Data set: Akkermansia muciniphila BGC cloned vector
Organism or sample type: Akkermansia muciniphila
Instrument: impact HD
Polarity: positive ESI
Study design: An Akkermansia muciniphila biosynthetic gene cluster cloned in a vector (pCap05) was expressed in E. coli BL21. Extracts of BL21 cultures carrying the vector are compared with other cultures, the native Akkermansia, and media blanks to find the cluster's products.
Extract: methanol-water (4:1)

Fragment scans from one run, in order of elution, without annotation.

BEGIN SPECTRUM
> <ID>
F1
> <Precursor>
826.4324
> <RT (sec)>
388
peak_mz	intensity
184.0742	1.000
185.0751	0.058
245.9264	0.086
466.1389	0.105
468.2531	0.062
478.1461	0.093
552.1776	0.069
563.5023	0.106
791.4197	0.093
808.4095	0.091
END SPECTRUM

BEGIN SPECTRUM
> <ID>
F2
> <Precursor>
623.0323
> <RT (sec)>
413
peak_mz	intensity
393.9718	0.194
413.9769	0.122
415.9728	0.138
455.9874	0.184
475.9938	0.205
477.9904	0.350
540.0059	0.921
541.0085	0.110
558.0154	0.283
623.0320	1.000
END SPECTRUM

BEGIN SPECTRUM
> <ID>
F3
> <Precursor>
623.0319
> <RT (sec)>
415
peak_mz	intensity
351.9606	0.095
393.9729	0.191
413.9757	0.127
455.9864	0.166
475.9933	0.176
477.9888	0.343
540.0067	0.859
541.0060	0.115
558.0148	0.292
623.0323	1.000
END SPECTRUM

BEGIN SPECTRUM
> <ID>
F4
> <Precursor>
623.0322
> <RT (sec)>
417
peak_mz	intensity
393.9711	0.208
413.9767	0.122
415.9712	0.086
455.9866	0.181
475.9937	0.170
477.9882	0.304
540.0052	0.755
541.0087	0.106
558.0162	0.270
623.0326	1.000
END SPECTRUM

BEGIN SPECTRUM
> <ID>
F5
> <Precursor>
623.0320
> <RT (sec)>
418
peak_mz	intensity
393.9697	0.216
413.9780	0.124
415.9724	0.140
455.9886	0.150
475.9942	0.198
477.9879	0.304
540.0064	0.883
541.0076	0.106
558.0168	0.276
623.0323	1.000
END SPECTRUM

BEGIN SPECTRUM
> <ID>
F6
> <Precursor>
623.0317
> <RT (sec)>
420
peak_mz	intensity
351.9601	0.107
393.9700	0.189
413.9763	0.146
415.9725	0.127
455.9874	0.160
475.9939	0.207
477.9900	0.360
540.0066	0.900
558.0156	0.309
623.0318	1.000
END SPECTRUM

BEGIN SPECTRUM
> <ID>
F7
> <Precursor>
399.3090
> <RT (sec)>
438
peak_mz	intensity
184.0737	0.068
340.3616	0.131
399.3099	1.000
END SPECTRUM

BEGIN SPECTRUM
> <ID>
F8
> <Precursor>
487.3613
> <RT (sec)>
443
peak_mz	intensity
305.1609	0.035
487.3601	1.000
END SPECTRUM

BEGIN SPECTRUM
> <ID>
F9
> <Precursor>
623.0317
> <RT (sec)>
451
peak_mz	intensity
331.9548	0.097
393.9701	0.199
413.9770	0.128
415.9733	0.120
455.9872	0.173
475.9929	0.211
477.9912	0.369
540.0057	0.852
558.0144	0.278
623.0309	1.000
END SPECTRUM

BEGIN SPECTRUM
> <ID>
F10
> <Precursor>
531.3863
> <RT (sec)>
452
peak_mz	intensity
105.0003	0.115
107.9645	0.041
529.3759	0.048
529.4603	0.040
531.3868	1.000
END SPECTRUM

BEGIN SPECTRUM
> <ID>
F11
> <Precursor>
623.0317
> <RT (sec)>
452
peak_mz	intensity
393.9713	0.155
413.9769	0.147
415.9721	0.153
455.9851	0.180
475.9936	0.248
477.9892	0.324
540.0063	0.953
541.0092	0.100
558.0160	0.302
623.0322	1.000
END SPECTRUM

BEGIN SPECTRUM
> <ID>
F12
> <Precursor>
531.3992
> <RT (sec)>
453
peak_mz	intensity
104.9994	1.000
END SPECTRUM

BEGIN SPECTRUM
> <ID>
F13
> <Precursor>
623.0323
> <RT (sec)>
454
peak_mz	intensity
331.9532	0.095
393.9710	0.180
413.9767	0.113
415.9728	0.140
455.9870	0.193
475.9938	0.191
477.9884	0.373
540.0064	0.883
558.0171	0.250
623.0325	1.000
END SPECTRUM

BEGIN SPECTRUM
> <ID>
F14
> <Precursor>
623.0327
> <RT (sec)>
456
peak_mz	intensity
331.9525	0.099
393.9709	0.199
413.9782	0.101
415.9732	0.109
455.9860	0.183
475.9928	0.224
477.9902	0.302
540.0062	0.973
558.0173	0.267
623.0318	1.000
END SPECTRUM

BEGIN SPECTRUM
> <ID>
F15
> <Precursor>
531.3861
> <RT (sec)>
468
peak_mz	intensity
71.9839	0.055
531.3882	1.000
END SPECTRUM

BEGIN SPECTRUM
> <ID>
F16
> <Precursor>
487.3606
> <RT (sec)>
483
peak_mz	intensity
107.9677	0.051
487.3607	1.000
END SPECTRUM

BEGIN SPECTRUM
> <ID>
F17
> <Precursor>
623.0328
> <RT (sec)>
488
peak_mz	intensity
351.9568	0.121
393.9710	0.172
413.9785	0.105
415.9703	0.116
455.9882	0.135
475.9890	0.181
477.9911	0.354
540.0035	0.842
558.0207	0.275
623.0328	1.000
END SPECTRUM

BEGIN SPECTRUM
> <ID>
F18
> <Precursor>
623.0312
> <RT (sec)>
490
peak_mz	intensity
291.9386	0.109
393.9684	0.245
413.9758	0.086
415.9748	0.120
455.9862	0.200
475.9874	0.136
477.9860	0.331
540.0071	1.000
558.0174	0.275
623.0317	0.869
END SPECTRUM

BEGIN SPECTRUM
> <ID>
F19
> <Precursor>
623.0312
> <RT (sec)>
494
peak_mz	intensity
331.9509	0.130
393.9695	0.323
413.9794	0.159
455.9875	0.209
475.9930	0.230
477.9894	0.317
540.0063	1.000
558.0143	0.311
620.4517	0.110
623.0341	0.960
END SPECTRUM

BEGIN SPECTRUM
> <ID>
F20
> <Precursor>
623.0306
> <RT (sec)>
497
peak_mz	intensity
393.9717	0.308
413.9734	0.156
415.9751	0.110
455.9849	0.269
475.9886	0.168
477.9865	0.263
540.0060	1.000
541.0099	0.144
558.0162	0.263
623.0317	0.953
END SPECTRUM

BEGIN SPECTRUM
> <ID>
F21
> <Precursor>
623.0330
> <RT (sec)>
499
peak_mz	intensity
331.9527	0.133
393.9718	0.136
413.9738	0.110
415.9716	0.147
455.9893	0.110
475.9868	0.109
477.9908	0.370
540.0057	0.722
558.0182	0.326
623.0322	1.000
END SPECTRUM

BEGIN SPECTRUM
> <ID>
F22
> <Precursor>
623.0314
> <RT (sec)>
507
peak_mz	intensity
158.9645	0.099
393.9716	0.228
415.9749	0.140
455.9873	0.112
457.9646	0.108
477.9898	0.315
540.0067	0.985
558.0154	0.334
620.4370	0.120
623.0320	1.000
END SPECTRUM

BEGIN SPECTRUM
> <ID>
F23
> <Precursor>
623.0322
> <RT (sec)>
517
peak_mz	intensity
413.9778	0.251
415.9664	0.205
455.9873	0.191
475.9899	0.207
477.9868	0.363
540.0078	1.000
541.0087	0.182
558.0200	0.352
621.4203	0.169
623.0347	0.979
END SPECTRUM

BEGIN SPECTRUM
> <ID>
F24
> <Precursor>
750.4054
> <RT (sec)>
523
peak_mz	intensity
198.9771	0.025
709.3805	1.000
710.3854	0.339
711.3815	0.415
712.3856	0.123
713.3950	0.038
748.4973	0.036
END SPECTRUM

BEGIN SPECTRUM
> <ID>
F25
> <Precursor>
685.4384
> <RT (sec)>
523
peak_mz	intensity
226.9506	0.055
685.4365	1.000
END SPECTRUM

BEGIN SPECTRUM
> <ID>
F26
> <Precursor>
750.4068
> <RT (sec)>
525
peak_mz	intensity
693.3446	0.029
709.3793	1.000
710.3848	0.442
711.3788	0.390
712.3880	0.126
748.4644	0.029
750.4164	0.029
END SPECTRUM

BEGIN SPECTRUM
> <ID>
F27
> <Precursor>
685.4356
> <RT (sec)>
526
peak_mz	intensity
685.3094	0.007
685.4359	1.000
END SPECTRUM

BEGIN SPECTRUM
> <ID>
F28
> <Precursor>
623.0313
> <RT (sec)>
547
peak_mz	intensity
351.9597	0.109
393.9674	0.157
413.9792	0.162
455.9878	0.151
475.9960	0.139
477.9860	0.271
540.0045	0.851
558.0138	0.292
620.4438	0.135
623.0331	1.000
END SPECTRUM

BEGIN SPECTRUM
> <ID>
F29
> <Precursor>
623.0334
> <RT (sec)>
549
peak_mz	intensity
331.9536	0.117
393.9730	0.130
413.9752	0.122
415.9703	0.127
455.9861	0.140
475.9920	0.295
477.9889	0.257
540.0063	0.828
558.0179	0.273
623.0313	1.000
END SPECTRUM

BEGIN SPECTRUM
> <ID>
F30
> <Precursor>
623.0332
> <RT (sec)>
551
peak_mz	intensity
158.9652	0.094
216.9229	0.128
226.9515	0.166
393.9703	0.187
455.9863	0.129
475.9895	0.160
477.9892	0.253
540.0066	0.817
558.0165	0.264
623.0321	1.000
END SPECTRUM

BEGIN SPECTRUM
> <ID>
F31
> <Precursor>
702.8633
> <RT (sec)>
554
peak_mz	intensity
90.9779	0.050
158.9639	0.260
226.9519	1.000
227.9561	0.031
294.9383	0.069
362.9272	0.174
430.9117	0.077
563.5020	0.089
564.5083	0.044
END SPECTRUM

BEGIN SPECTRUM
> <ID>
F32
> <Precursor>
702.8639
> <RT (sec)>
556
peak_mz	intensity
90.9772	0.101
158.9641	0.254
226.9520	1.000
227.9570	0.045
228.9547	0.030
294.9382	0.058
362.9256	0.136
430.9118	0.089
563.5005	0.275
564.5076	0.110
END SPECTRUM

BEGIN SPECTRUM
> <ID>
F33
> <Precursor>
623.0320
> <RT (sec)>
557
peak_mz	intensity
331.9549	0.127
393.9719	0.230
413.9774	0.142
415.9717	0.125
455.9849	0.116
475.9963	0.168
477.9896	0.435
540.0057	0.927
558.0153	0.245
623.0325	1.000
END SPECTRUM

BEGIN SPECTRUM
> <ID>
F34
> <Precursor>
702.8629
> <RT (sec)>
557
peak_mz	intensity
158.9641	0.311
184.0712	0.055
226.9519	1.000
239.2520	0.058
362.9268	0.141
430.9091	0.055
563.5031	0.854
564.5117	0.188
565.5082	0.080
END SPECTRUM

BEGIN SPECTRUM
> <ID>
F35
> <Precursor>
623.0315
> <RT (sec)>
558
peak_mz	intensity
393.9722	0.215
413.9773	0.126
415.9732	0.110
455.9880	0.192
475.9952	0.170
477.9892	0.332
540.0067	0.921
541.0095	0.100
558.0185	0.278
623.0309	1.000
END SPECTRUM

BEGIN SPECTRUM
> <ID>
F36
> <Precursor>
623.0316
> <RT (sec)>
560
peak_mz	intensity
393.9698	0.205
413.9764	0.122
415.9696	0.103
455.9868	0.190
475.9924	0.210
477.9890	0.329
540.0063	0.855
541.0103	0.117
558.0167	0.310
623.0326	1.000
END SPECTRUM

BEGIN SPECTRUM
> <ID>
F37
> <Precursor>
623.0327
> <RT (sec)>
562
peak_mz	intensity
393.9694	0.176
413.9785	0.151
415.9715	0.132
455.9874	0.161
475.9932	0.187
477.9900	0.348
540.0059	0.846
541.0070	0.090
558.0176	0.271
623.0321	1.000
END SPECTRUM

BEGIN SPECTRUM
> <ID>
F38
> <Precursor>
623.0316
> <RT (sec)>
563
peak_mz	intensity
393.9705	0.200
413.9776	0.105
415.9720	0.122
455.9862	0.168
475.9951	0.155
477.9892	0.346
540.0060	0.830
541.0086	0.102
558.0168	0.280
623.0322	1.000
END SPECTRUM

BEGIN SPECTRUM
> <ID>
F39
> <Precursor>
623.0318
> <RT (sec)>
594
peak_mz	intensity
393.9701	0.202
413.9761	0.115
415.9734	0.138
455.9878	0.180
475.9942	0.186
477.9893	0.326
540.0062	0.847
541.0101	0.120
558.0153	0.318
623.0319	1.000
END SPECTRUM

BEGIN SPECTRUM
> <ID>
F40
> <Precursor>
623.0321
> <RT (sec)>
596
peak_mz	intensity
331.9533	0.107
393.9714	0.162
415.9714	0.136
455.9886	0.154
475.9938	0.186
477.9902	0.314
540.0059	0.826
541.0099	0.109
558.0164	0.312
623.0322	1.000
END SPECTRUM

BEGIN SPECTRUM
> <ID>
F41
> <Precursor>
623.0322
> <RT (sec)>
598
peak_mz	intensity
393.9703	0.173
413.9761	0.140
415.9719	0.138
455.9882	0.196
475.9917	0.221
477.9900	0.311
540.0056	0.861
541.0074	0.103
558.0163	0.313
623.0320	1.000
END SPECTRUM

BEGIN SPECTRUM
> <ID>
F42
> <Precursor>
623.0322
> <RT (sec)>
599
peak_mz	intensity
331.9543	0.098
393.9690	0.174
413.9772	0.127
415.9736	0.127
455.9875	0.176
475.9945	0.183
477.9888	0.334
540.0053	0.878
558.0163	0.270
623.0314	1.000
END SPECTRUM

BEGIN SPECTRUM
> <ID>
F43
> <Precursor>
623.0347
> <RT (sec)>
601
peak_mz	intensity
331.9548	0.097
393.9729	0.167
413.9766	0.122
415.9739	0.117
455.9898	0.140
475.9966	0.188
477.9910	0.298
540.0087	0.785
558.0180	0.276
623.0345	1.000
END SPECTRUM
